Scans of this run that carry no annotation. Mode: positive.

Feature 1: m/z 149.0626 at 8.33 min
strong [>10%] at m/z 91.054,105.037,106.044,106.867,149.062.
weak [<10%] at m/z 107.148.

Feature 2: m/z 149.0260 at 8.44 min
strong [>10%] at m/z 105.038,149.027.
weak [<10%] at m/z 105.070,106.038,106.073,110.109,121.030,121.049,122.031,126.968,133.012,133.910.

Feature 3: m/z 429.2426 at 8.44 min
strong [>10%] at m/z 97.066,105.070,109.110,119.085,127.114,135.084,144.930,191.183,193.134,259.243,264.276,327.310,370.948,393.351,403.221,411.366,427.305,429.239.

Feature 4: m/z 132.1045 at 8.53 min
strong [>10%] at m/z 86.099,132.104.
weak [<10%] at m/z 86.940,87.101,101.010,109.112,111.022,112.017,115.964,117.968,124.965,130.164.

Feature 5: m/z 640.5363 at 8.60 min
strong [>10%] at m/z 99.082,117.094,133.088,171.136,175.136,177.112,227.204,325.197,337.100,339.324,623.507,624.514,637.457,637.498,638.516,640.539.
weak [<10%] at m/z 134.092,638.467.

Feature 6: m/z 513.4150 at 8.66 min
strong [>10%] at m/z 511.400,513.416.
weak [<10%] at m/z 108.087,117.096,129.055,137.108,175.134,176.138,177.113,180.035,204.159,209.147,221.149,239.238,251.195,475.435,493.383,494.391.

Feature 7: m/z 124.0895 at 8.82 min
strong [>10%] at m/z 83.062,95.121,107.062,124.091.
weak [<10%] at m/z 105.956.

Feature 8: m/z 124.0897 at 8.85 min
strong [>10%] at m/z 124.090.
weak [<10%] at m/z 83.064.

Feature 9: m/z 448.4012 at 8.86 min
strong [>10%] at m/z 99.117,101.063,113.136,132.104,141.168,197.227,255.270,313.314,446.244,448.405.
weak [<10%] at m/z 102.068,117.089,127.153,207.142,256.275,371.348,431.373,432.376.

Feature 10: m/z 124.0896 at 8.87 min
strong [>10%] at m/z 124.040,124.089.
weak [<10%] at m/z 123.095,123.965.

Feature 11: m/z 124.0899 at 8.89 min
strong [>10%] at m/z 124.090.
weak [<10%] at m/z 94.966,106.040,106.079,107.907,115.155,116.973.

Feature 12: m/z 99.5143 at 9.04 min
strong [>10%] at m/z 88.007.

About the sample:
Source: Homo sapiens
Instrument: maXis
Preparation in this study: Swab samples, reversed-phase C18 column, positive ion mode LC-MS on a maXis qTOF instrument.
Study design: Skin and body-site metabolomes of human volunteers (surfers) sampled at several body sites. Each volunteer was swabbed at up to nine body sites, allowing comparison of metabolite profiles between body sites.
Material: skin swab, hand
Method: C18 column, positive mode, maXis
Data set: Surferbiome Morocco
